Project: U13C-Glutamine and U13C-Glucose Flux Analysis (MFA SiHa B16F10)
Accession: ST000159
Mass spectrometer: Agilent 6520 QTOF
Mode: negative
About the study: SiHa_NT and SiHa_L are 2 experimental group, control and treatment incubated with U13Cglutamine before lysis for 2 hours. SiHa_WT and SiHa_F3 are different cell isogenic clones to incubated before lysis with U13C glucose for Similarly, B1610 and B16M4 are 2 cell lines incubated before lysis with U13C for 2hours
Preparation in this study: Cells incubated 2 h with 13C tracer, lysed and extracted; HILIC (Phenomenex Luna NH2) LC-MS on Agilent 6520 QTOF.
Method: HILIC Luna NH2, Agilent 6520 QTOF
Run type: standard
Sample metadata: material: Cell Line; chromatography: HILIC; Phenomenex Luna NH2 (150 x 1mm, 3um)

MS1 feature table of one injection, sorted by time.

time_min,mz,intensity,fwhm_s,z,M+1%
33.07,288.069,1.0e3,30,-,-
33.08,288.908,1.1e3,12,-,-
33.18,289.060,1.3e3,61,-,-
33.22,339.122,1.0e3,14,-,-
33.30,234.922,1.1e3,39,-,-
33.37,261.057,1.6e3,67,-,-
33.37,327.027,1.1e3,35,-,-
33.43,185.019,1.3e3,18,-,-
33.45,288.910,1.3e3,92,-,-
33.45,210.932,1.2e3,50,-,-
33.47,335.065,1.1e3,51,-,-
33.53,336.898,1.3e3,146,-,-
33.58,265.150,1.6e3,7,-,-
33.60,325.030,2.5e3,105,1,25
33.60,289.060,1.3e3,16,-,-
33.67,239.060,1.2e3,29,-,-
33.68,292.892,1.4e3,80,-,-
33.68,274.053,1.3e3,27,-,-
33.68,335.067,1.1e3,8,-,-
33.73,161.842,9.8e2,60,-,-
33.75,181.018,1.3e3,75,-,-
33.80,367.361,1.1e3,19,-,-
33.83,174.958,1.3e3,15,-,-
33.83,289.057,9.7e2,8,-,-
33.87,120.989,1.6e3,12,-,-
33.88,274.052,1.3e3,51,-,-
33.90,290.992,1.3e3,8,-,-
33.93,519.372,1.7e3,62,1,40
33.95,204.993,1.7e3,16,-,-
33.95,268.157,9.6e2,26,-,-
34.07,250.936,1.2e3,15,-,-
34.07,327.028,1.1e3,19,-,-
34.10,335.062,1.2e3,28,-,-
34.10,268.153,1.0e3,14,-,-
34.12,154.947,1.4e3,64,-,-
34.12,185.020,1.2e3,30,-,-
34.12,176.045,1.2e3,48,-,-
34.12,130.991,9.7e2,4,-,-
34.13,290.991,2.0e3,30,-,-
34.15,367.358,1.4e3,48,1,36
